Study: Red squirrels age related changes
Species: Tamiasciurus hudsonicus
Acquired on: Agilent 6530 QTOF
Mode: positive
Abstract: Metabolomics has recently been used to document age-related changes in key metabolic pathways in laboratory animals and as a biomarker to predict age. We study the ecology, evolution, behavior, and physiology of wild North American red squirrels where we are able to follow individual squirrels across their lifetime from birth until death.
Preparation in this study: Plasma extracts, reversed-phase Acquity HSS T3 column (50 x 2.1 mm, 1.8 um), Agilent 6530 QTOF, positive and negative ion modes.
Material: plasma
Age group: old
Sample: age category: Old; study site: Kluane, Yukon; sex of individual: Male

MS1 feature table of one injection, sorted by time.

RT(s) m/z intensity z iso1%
1344 329.246 1.1e4 1 20
1344 714.408 8.3e3 1 45
1344 371.293 6.9e3 - -
1344 684.405 6.8e3 - -
1344 754.425 5.0e3 - -
1344 663.410 4.5e3 - -
1344 345.231 3.6e3 - -
1344 900.539 3.2e3 1 49
1344 360.691 3.0e3 - -
1345 682.429 1.8e4 1 50
1345 473.346 1.2e4 1 26
1345 289.252 5.9e3 - -
1345 361.226 5.3e3 - -
1345 344.194 5.1e3 - -
1345 288.141 4.3e3 - -
1345 561.308 3.6e3 - -
1346 549.315 1.2e4 2 46
1346 517.370 1.0e4 - -
1346 548.813 5.7e3 - -
1346 560.311 5.5e3 - -
1346 809.487 3.9e3 2 156
1346 810.987 1.5e4 2 89
1346 805.007 1.4e4 2 88
1346 561.393 8.7e3 - -
1346 543.323 3.5e3 - -
1347 290.640 1.3e4 2 35
1347 842.585 6.8e3 1 62
1347 520.809 4.7e3 - -
1347 780.976 3.3e3 1 40
1347 291.639 3.0e3 - -
1347 556.442 2.8e3 - -
1347 288.641 1.0e4 2 30
1347 649.440 5.6e3 - -
1347 617.280 3.7e3 - -
1348 502.292 1.5e4 1 29
1348 606.351 6.8e3 - -
1348 259.631 4.3e3 - -
1348 455.349 5.3e3 - -
1348 599.341 2.8e3 - -
1349 513.355 1.1e4 1 43
1349 638.402 8.3e3 1 44
1349 329.674 7.4e3 2 37
1349 338.663 3.5e3 - -
1349 644.389 1.5e4 1 37
1349 520.338 7.5e3 - -
1349 660.391 7.3e3 - -
1349 610.372 5.9e3 - -
1349 602.312 3.6e3 - -
1349 628.360 3.1e3 - -
1350 652.416 1.6e4 1 40
1350 848.512 1.6e4 1 48
1350 642.376 1.6e4 1 42
1350 518.323 1.6e4 - -
1350 502.322 1.2e4 1 32
1350 702.419 1.0e4 1 47
1350 766.438 1.0e4 1 47
1350 826.517 1.0e4 1 46
1350 830.497 9.5e3 1 48
1350 752.461 8.3e3 1 42
1350 357.239 7.9e3 - -
1350 654.386 6.0e3 1 49
1350 700.412 5.2e3 1 54
1350 305.244 4.9e3 - -
1350 321.239 4.8e3 - -
1350 469.316 4.7e3 - -
1350 335.255 4.6e3 - -
1350 769.456 3.9e3 - -
1350 681.436 3.9e3 - -
1350 369.350 3.6e3 - -
1350 328.159 3.4e3 - -
1350 659.385 3.1e3 - -
1350 787.465 3.1e3 - -
1350 666.416 2.9e3 - -
1350 329.245 1.9e4 1 23
1350 708.443 1.6e4 1 42
1350 308.192 1.4e4 - -
1350 369.186 1.3e4 1 27
1350 267.164 1.1e4 - -
1350 696.422 9.2e3 1 45
1350 326.163 8.8e3 - -
1350 632.385 8.7e3 1 50
1350 806.483 7.9e3 1 47
1350 776.470 6.8e3 1 49
1350 595.360 6.2e3 - -
1350 798.459 5.8e3 1 60
1350 664.416 5.5e3 - -
1350 810.471 5.0e3 1 52
1350 740.436 5.0e3 1 53
1350 722.437 4.4e3 - -
1350 499.373 4.2e3 - -
1350 686.411 4.2e3 - -
1350 824.491 4.0e3 - -
1350 365.191 3.9e3 - -
1350 463.333 3.8e3 - -
1350 324.163 3.6e3 - -
1350 711.419 3.3e3 - -
1350 313.171 3.1e3 - -
1350 917.519 2.9e3 - -
1351 732.443 1.4e4 1 47
1351 712.434 1.3e4 1 47
1351 535.330 8.7e3 - -
1351 842.490 8.1e3 1 53
1351 438.300 6.3e3 - -
1351 716.420 6.2e3 1 53
1351 401.268 4.4e3 - -
1351 822.484 4.2e3 - -
1351 355.282 1.8e4 - -
1351 529.328 1.2e4 2 54
1351 678.433 1.1e4 - -
1351 283.642 7.7e3 2 28
1351 727.435 7.3e3 - -
1351 337.264 6.8e3 - -
1351 820.469 4.9e3 1 45
1351 535.825 4.0e3 - -
1351 872.538 3.7e3 - -
1351 305.153 3.6e3 - -
1351 793.465 3.1e3 - -
1352 512.458 1.0e4 1 25
1352 197.120 6.5e3 - -
1352 304.154 6.0e3 2 38
1352 263.236 5.8e3 - -
1352 365.266 5.0e3 - -
1352 372.311 5.0e3 - -
1352 536.360 4.0e3 - -
1352 600.334 3.4e3 - -
1352 555.362 3.4e3 - -
1352 282.643 3.3e3 - -
1352 256.263 1.2e4 - -
1352 468.307 7.1e3 - -
1352 724.429 5.6e3 - -
1352 116.986 4.0e3 - -
1352 283.264 2.8e3 - -
1353 84.960 1.9e4 - -
1353 99.969 1.2e4 - -
1353 608.391 1.8e4 1 36
1353 658.404 1.5e4 1 38
1353 140.995 8.9e3 - -
1353 654.430 8.7e3 - -
1353 260.657 4.9e3 - -
1353 101.965 4.1e3 - -
1353 415.282 3.3e3 - -
1353 630.372 3.2e3 - -
1353 693.432 3.1e3 - -
1353 283.261 2.9e3 - -
1354 844.523 1.8e4 1 50
1354 293.662 1.1e4 2 39
1354 311.257 1.0e4 1 21
1354 866.526 1.0e4 1 54
1354 677.450 8.9e3 - -
1354 757.429 7.8e3 - -
1354 351.252 6.7e3 - -
1354 792.466 6.7e3 - -
1354 575.414 6.1e3 - -
1354 443.332 5.9e3 - -
1354 877.520 5.6e3 - -
1354 778.460 5.4e3 1 54
1354 822.504 5.4e3 1 53
1354 836.494 3.5e3 - -
1354 725.433 3.3e3 - -
1354 734.446 1.6e4 1 45
1354 145.954 1.3e4 - -
1354 788.469 9.8e3 1 49
1354 738.441 8.6e3 - -
1354 487.358 6.7e3 1 32
1354 780.452 6.6e3 1 48
1354 942.533 3.4e3 1 64
1354 838.516 3.3e3 - -
1354 450.751 3.1e3 - -
1354 671.571 3.1e3 - -
1354 382.701 3.0e3 - -
1355 804.467 1.8e4 1 44
1355 772.468 1.7e4 1 48
1355 900.521 1.7e4 - -
1355 768.446 1.7e4 1 46
1355 335.151 1.6e4 1 21
1355 790.479 1.6e4 1 43
1355 317.180 1.4e4 - -
1355 744.442 1.3e4 1 47
1355 722.452 1.3e4 1 41
1355 678.439 1.2e4 - -
1355 758.451 1.2e4 1 49
1355 879.542 1.1e4 - -
1355 648.417 1.1e4 1 43
1355 794.467 1.1e4 - -
1355 751.469 1.1e4 - -
1355 812.472 9.9e3 1 49
1355 764.461 8.6e3 1 47
1355 910.539 7.6e3 1 60
1355 756.443 7.6e3 - -
1355 883.524 7.6e3 - -
1355 710.427 7.5e3 1 47
1355 634.404 7.4e3 1 41
1355 786.462 7.4e3 1 51
1355 742.431 7.0e3 1 51
1355 531.384 7.0e3 - -
1355 726.429 6.8e3 - -
1355 818.484 6.3e3 1 56
1355 916.527 6.1e3 1 58
1355 707.466 6.0e3 - -
1355 795.490 5.7e3 - -
1355 802.471 5.5e3 1 50
1355 796.478 5.1e3 - -
1355 920.543 4.5e3 1 59
1355 899.522 4.3e3 - -
1355 367.698 4.1e3 - -
1355 159.093 3.9e3 - -
1355 458.746 3.7e3 - -
1355 932.535 3.6e3 - -
1355 934.538 3.2e3 - -
1355 907.530 3.0e3 - -
1355 857.541 3.0e3 - -
1355 868.530 1.9e4 1 53
1355 760.464 1.2e4 - -
1355 782.462 1.0e4 1 40
1355 848.541 1.0e4 - -
1355 861.530 8.3e3 - -
1355 619.432 6.3e3 - -
1355 858.518 5.5e3 - -
1355 903.538 5.3e3 - -
1355 435.760 3.2e3 - -
1355 410.715 3.2e3 2 64
1355 174.957 3.0e3 - -
1355 897.539 2.9e3 - -
1356 506.357 1.0e4 - -
1356 420.773 6.5e3 - -
1356 839.540 3.3e3 - -
1356 290.648 8.3e3 2 33
1356 464.312 8.0e3 1 33
1356 552.330 6.0e3 1 58
1356 240.099 3.8e3 - -
1356 291.647 3.8e3 - -
1356 289.648 3.7e3 - -
1356 312.159 3.4e3 - -
1357 536.370 1.9e4 1 34
1357 543.342 1.4e4 2 59
1357 880.543 9.1e3 - -
1357 633.398 3.5e3 - -
1357 614.350 3.1e3 - -
1357 297.276 3.1e3 - -
1357 838.528 3.0e3 - -
1357 623.393 3.0e3 - -
1357 184.073 2.9e3 - -
1357 429.331 2.9e3 - -
1357 715.407 1.9e4 - -
1357 482.330 1.4e4 - -
1357 335.255 1.2e4 - -
1357 762.457 1.2e4 1 44
1357 657.398 1.0e4 - -
1357 408.773 8.4e3 2 51
1357 558.352 7.7e3 1 39
1357 337.269 6.3e3 1 25
1357 816.495 6.0e3 1 54
1357 834.545 5.7e3 - -
1357 889.553 5.0e3 - -
1357 313.272 4.5e3 - -
1357 399.309 4.2e3 - -
1357 504.318 3.8e3 - -
1357 628.365 3.4e3 1 61
1357 611.380 3.0e3 - -
1357 649.413 2.9e3 - -
1358 352.179 1.9e4 1 27
1358 686.410 1.2e4 - -
1358 293.180 1.1e4 1 21
1358 752.445 8.4e3 - -
1358 415.321 8.4e3 - -
1358 896.545 5.8e3 - -
1358 360.708 4.8e3 - -
1358 334.209 4.1e3 - -
1358 255.232 3.9e3 - -
1358 922.544 3.5e3 1 58
1358 458.742 3.2e3 - -
1358 475.326 3.2e3 - -
1358 757.443 2.9e3 - -
1358 313.151 2.8e3 - -
1358 860.527 1.6e4 - -
1358 701.420 1.4e4 - -
1358 882.518 1.2e4 - -
1358 850.524 1.2e4 1 55
1358 902.533 1.1e4 - -
1358 714.429 1.0e4 - -
1358 892.532 9.6e3 1 54
1358 702.433 9.5e3 1 40
1358 901.525 9.0e3 - -
1358 478.328 5.3e3 - -
1358 681.426 4.7e3 - -
1358 820.503 4.0e3 1 57
1358 780.468 3.6e3 1 65
1358 358.695 3.4e3 - -
1358 592.388 3.2e3 - -
1358 946.559 2.8e3 - -
1358 835.534 2.8e3 - -
1359 720.442 1.8e4 1 39
1359 531.369 1.7e4 - -
1359 692.436 1.6e4 1 43
1359 774.459 1.2e4 1 45
1359 888.550 9.6e3 - -
1359 273.666 7.5e3 - -
1359 168.982 7.1e3 - -
1359 842.521 6.3e3 - -
1359 784.462 5.8e3 1 54
1359 924.530 5.7e3 1 64
1359 366.693 5.7e3 - -
1359 800.468 5.3e3 1 51
1359 532.365 4.6e3 - -
1359 942.544 3.6e3 - -
1359 675.420 3.6e3 - -
1359 870.543 1.9e4 1 51
1359 862.540 1.8e4 1 49
1359 884.527 1.7e4 1 50
1359 886.538 1.6e4 1 54
1359 606.411 1.4e4 1 40
1359 828.527 1.4e4 1 47
1359 282.279 1.2e4 1 24
1359 338.679 1.2e4 2 49
1359 876.528 1.2e4 1 55
1359 904.550 9.7e3 1 52
1359 908.531 8.1e3 1 54
1359 926.536 7.7e3 1 55
1359 898.518 7.2e3 - -
1359 912.547 5.7e3 - -
1359 853.535 5.5e3 - -
1359 347.666 5.2e3 - -
1359 914.535 5.1e3 1 53
1359 738.462 5.1e3 - -
1359 822.527 4.5e3 1 52
1359 761.463 4.3e3 - -
1359 818.497 3.8e3 - -
1359 142.990 3.7e3 - -
1359 944.546 3.6e3 1 62
1359 936.544 3.2e3 - -
1359 636.590 3.1e3 - -
1359 787.469 3.0e3 - -
1359 827.506 3.0e3 - -
1360 437.341 1.4e4 1 39
1360 730.456 1.2e4 - -
1360 812.484 1.0e4 1 54
1360 872.553 9.7e3 - -
1360 663.442 9.6e3 - -
1360 309.242 9.2e3 - -
1360 754.460 7.8e3 - -
1360 626.400 7.8e3 - -
1360 849.560 7.2e3 - -
1360 321.241 7.1e3 - -
1360 736.460 6.9e3 - -
1360 874.535 6.5e3 1 57
1360 858.529 5.0e3 - -
1360 792.483 4.8e3 - -
1360 596.369 4.4e3 - -
1360 930.546 4.2e3 1 58
1360 676.885 3.9e3 - -
1360 755.449 3.6e3 - -
1360 907.545 3.6e3 - -
1360 713.438 3.3e3 - -
1360 859.520 2.9e3 - -
1360 257.227 1.4e4 - -
1360 665.422 8.6e3 - -
1360 441.208 8.4e3 - -
1360 619.869 8.0e3 1 30
1360 610.404 7.3e3 - -
1360 550.387 6.9e3 - -
1360 881.546 5.5e3 2 75
1360 600.361 4.1e3 - -
1360 628.863 2.8e3 - -
1361 608.391 1.4e4 1 37
1361 432.774 1.2e4 - -
1361 441.759 2.9e3 - -
1361 291.647 6.8e3 2 36
1361 322.217 6.8e3 - -
1361 551.830 3.4e3 - -
1362 552.330 1.8e4 2 63
1362 805.022 1.7e4 2 94
1362 814.010 7.7e3 2 95
1362 626.296 2.8e3 - -
1362 813.009 2.8e3 - -
1362 808.030 5.2e3 1 63
1362 526.656 4.0e3 - -
1362 544.848 3.1e3 - -
1363 312.161 4.4e3 2 40
1363 290.649 1.4e4 - -
1363 311.163 9.7e3 2 35
1363 592.362 5.1e3 2 56
1363 289.650 4.6e3 - -
1363 601.349 3.6e3 2 67
1363 602.347 2.9e3 2 49
1364 504.308 6.1e3 - -
1364 619.299 5.8e3 - -
1364 330.681 4.6e3 - -
1364 423.763 7.4e3 - -
1364 685.437 5.0e3 2 73
1364 329.249 3.8e3 - -
1365 421.782 1.7e4 2 54
1365 644.392 1.6e4 1 41
1365 678.443 1.3e4 1 30
1365 496.357 7.1e3 - -
1365 343.194 4.7e3 - -
1365 772.473 2.0e4 1 44
1365 760.474 1.7e4 1 48
1365 335.255 1.5e4 1 20
1365 656.395 1.1e4 1 38
1365 692.445 1.0e4 1 70
